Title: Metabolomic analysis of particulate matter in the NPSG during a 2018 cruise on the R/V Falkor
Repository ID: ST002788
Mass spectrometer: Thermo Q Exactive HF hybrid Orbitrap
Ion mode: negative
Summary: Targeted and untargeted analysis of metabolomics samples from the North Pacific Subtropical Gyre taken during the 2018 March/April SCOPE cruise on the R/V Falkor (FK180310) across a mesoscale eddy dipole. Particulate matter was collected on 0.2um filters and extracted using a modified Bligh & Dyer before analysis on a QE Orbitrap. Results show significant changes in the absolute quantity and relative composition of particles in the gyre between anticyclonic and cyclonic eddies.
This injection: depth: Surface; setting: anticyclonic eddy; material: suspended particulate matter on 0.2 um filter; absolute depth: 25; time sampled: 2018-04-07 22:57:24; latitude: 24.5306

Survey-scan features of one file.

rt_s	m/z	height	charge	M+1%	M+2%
538	61.001	9.6e4	-	-	-
539	117.018	5.5e5	-	-	-
539	280.983	1.2e5	-	-	-
540	96.921	2.1e5	-	-	-
540	144.991	2.0e5	-	-	-
540	180.989	1.6e5	-	-	-
541	84.989	2.0e5	-	-	-
541	344.979	1.3e5	-	-	-
543	111.926	4.7e5	-	-	-
543	125.945	4.2e5	-	-	-
543	123.901	2.5e5	-	-	-
545	125.899	1.1e5	-	-	-
549	63.991	9.8e4	-	-	-
551	68.995	1.7e5	-	-	-
552	244.985	1.6e5	-	-	-
552	178.949	1.5e5	-	-	-
552	492.487	1.1e5	-	-	-
552	570.993	1.0e5	-	-	-
553	462.990	5.0e5	-	-	-
553	263.114	9.8e4	-	-	-
554	489.491	2.5e5	-	-	-
554	490.490	2.0e5	-	-	-
554	252.973	1.5e5	-	-	-
554	230.986	8.7e4	-	-	-
554	626.992	8.6e4	-	-	-
555	108.919	3.6e5	-	-	-
555	463.988	2.7e5	-	-	-
555	597.495	2.3e5	-	-	-
555	696.665	2.2e5	-	-	-
555	622.998	2.2e5	-	-	-
555	332.479	1.6e5	-	-	-
555	598.493	1.5e5	-	-	-
555	514.994	1.2e5	-	-	-
555	642.330	1.1e5	-	-	-
555	571.992	9.0e4	-	-	-
556	356.983	5.3e5	-	-	-
556	330.482	5.0e5	-	-	-
556	838.007	4.7e5	1	37	55
556	836.010	3.8e5	1	63	-
556	199.970	2.9e5	-	-	-
556	515.993	2.6e5	-	-	-
556	836.675	2.5e5	3	94	-
556	461.991	2.3e5	-	-	-
556	595.498	2.2e5	-	-	-
556	785.003	1.9e5	1	55	44
556	783.006	1.8e5	-	-	-
556	624.995	1.7e5	-	-	-
556	408.988	1.6e5	-	-	-
556	491.488	1.5e5	-	-	-
556	302.981	1.3e5	-	-	-
556	568.996	1.3e5	-	-	-
556	599.492	1.1e5	1	60	-
556	834.678	1.1e5	3	113	-
556	487.494	1.1e5	-	-	-
556	438.485	1.0e5	-	-	-
556	176.952	1.0e5	-	-	-
556	840.669	9.4e4	3	109	-
556	678.997	9.3e4	-	-	-
556	567.998	9.3e4	-	-	-
556	838.338	9.0e4	3	235	-
557	303.980	5.2e5	-	-	-
557	354.986	4.8e5	-	-	-
557	464.987	3.6e5	1	29	40
557	409.986	3.2e5	-	-	-
557	460.993	3.1e5	-	-	-
557	382.486	2.2e5	-	-	-
557	437.486	1.9e5	-	-	-
557	436.488	1.9e5	-	-	-
557	358.980	1.8e5	-	-	-
557	596.497	1.8e5	-	-	-
557	488.493	1.8e5	-	-	-
557	411.983	1.8e5	-	-	-
557	435.489	1.7e5	-	-	-
557	621.999	1.7e5	-	-	-
557	625.994	1.5e5	-	-	-
557	159.905	1.3e5	-	-	-
557	543.493	1.3e5	-	-	-
557	594.500	1.1e5	-	-	-
557	834.014	1.0e5	-	-	-
557	784.337	1.0e5	-	-	-
557	518.989	9.8e4	-	-	-
557	544.492	9.7e4	-	-	-
557	232.925	9.6e4	-	-	-
557	659.998	9.6e4	-	-	-
557	677.666	9.5e4	3	68	-
557	621.001	9.5e4	-	-	-
557	380.489	9.3e4	-	-	-
558	329.483	6.1e5	-	-	-
558	106.922	4.8e5	-	-	-
558	355.985	4.6e5	-	-	-
558	331.480	3.5e5	-	-	-
558	91.966	3.4e5	-	-	-
558	694.002	2.7e5	1	24	108
558	694.668	2.7e5	1	17	-
558	498.991	2.4e5	-	-	-
558	693.336	2.3e5	1	17	-
558	407.989	2.2e5	-	-	-
558	383.485	2.1e5	-	-	-
558	208.934	1.9e5	-	-	-
558	497.660	1.8e5	1	21	-
558	110.916	1.4e5	-	-	-
558	692.671	1.3e5	-	-	-
558	410.985	1.3e5	-	-	-
558	496.995	1.2e5	1	24	-
558	500.988	1.2e5	-	-	-
558	434.491	1.2e5	-	-	-
558	513.996	1.2e5	-	-	-
558	445.988	1.1e5	-	-	-
558	658.666	1.1e5	-	-	-
558	697.996	1.1e5	-	-	-
558	516.658	1.0e5	3	146	-
558	426.988	9.9e4	-	-	-
558	732.001	9.4e4	-	-	-
558	501.653	9.1e4	-	-	-
558	552.660	9.0e4	-	-	-
558	445.322	8.8e4	-	-	-
558	675.003	8.7e4	1	67	-
559	125.945	6.7e5	-	-	-
559	123.948	6.7e5	-	-	-
559	328.484	5.2e5	-	-	-
559	128.998	4.7e5	-	-	-
559	695.334	3.8e5	1	17	37
559	498.325	3.0e5	1	12	65
559	357.982	2.9e5	-	-	-
559	130.995	2.8e5	-	-	-
559	499.657	2.0e5	-	-	-
559	182.002	1.4e5	-	-	-
559	676.999	1.4e5	-	-	-
559	660.664	1.2e5	-	-	-
559	146.966	1.2e5	-	-	-
559	427.654	9.7e4	-	-	-
559	237.003	9.7e4	-	-	-
559	183.999	9.6e4	-	-	-
559	349.996	9.5e4	-	-	-
560	352.989	1.1e5	-	-	-
560	551.995	1.1e5	-	-	-
560	659.333	1.0e5	-	-	-
560	640.998	9.2e4	-	-	-
560	428.320	9.0e4	-	-	-
560	157.907	6.0e5	-	-	-
560	384.483	1.7e5	-	-	-
560	381.488	1.5e5	-	-	-
560	658.001	1.2e5	-	-	-
560	150.860	1.1e5	-	-	-
560	730.002	1.0e5	-	-	-
560	553.325	1.0e5	-	-	-
560	766.005	9.7e4	-	-	-
560	385.482	8.9e4	-	-	-
560	480.657	8.7e4	-	-	-
561	327.486	2.9e5	-	-	-
561	127.942	2.3e5	-	-	-
561	623.997	2.0e5	-	-	-
561	517.990	2.0e5	-	-	-
561	353.988	1.8e5	-	-	-
561	99.925	1.7e5	-	-	-
561	569.994	1.0e5	-	-	-
562	246.982	3.8e5	-	-	-
562	136.891	3.0e5	-	-	-
562	135.894	1.1e5	-	-	-
563	160.841	6.3e5	-	-	-
563	162.838	5.6e5	-	-	-
563	197.808	3.5e5	-	-	-
563	195.810	2.6e5	-	-	-
563	326.487	9.0e4	-	-	-
564	250.976	4.2e5	-	-	-
564	299.986	3.0e5	-	-	-
564	545.490	9.8e4	-	-	-
564	784.005	8.8e4	-	-	-
565	301.983	5.9e5	-	-	-
565	305.977	2.1e5	-	-	-
565	542.494	1.2e5	-	-	-
567	248.979	4.6e5	-	-	-
567	123.901	2.1e5	-	-	-
570	78.918	6.8e5	-	-	-
570	68.994	1.4e5	-	-	-
572	291.210	1.2e5	-	-	-
573	136.880	2.3e5	-	-	-
575	113.923	5.4e5	-	-	-
576	204.857	1.3e5	-	-	-
576	319.241	1.2e5	-	-	-
577	116.917	1.6e5	-	-	-
577	136.050	9.4e4	-	-	-
577	208.934	9.2e4	-	-	-
578	135.883	2.2e5	-	-	-
578	198.954	2.1e5	-	-	-
578	240.790	1.4e5	-	-	-
578	156.911	1.2e5	-	-	-
578	213.862	9.1e4	-	-	-
578	242.787	8.9e4	-	-	-
579	186.882	6.6e5	1	22	9
579	214.859	3.8e5	1	24	48
579	320.732	3.1e5	-	-	-
579	212.862	2.7e5	-	-	-
579	318.735	2.5e5	-	-	-
579	322.729	2.0e5	-	-	-
579	312.909	1.4e5	-	-	-
579	321.733	1.2e5	-	-	-
579	319.736	1.1e5	-	-	-
579	252.942	1.0e5	-	-	-
579	324.726	9.6e4	-	-	-
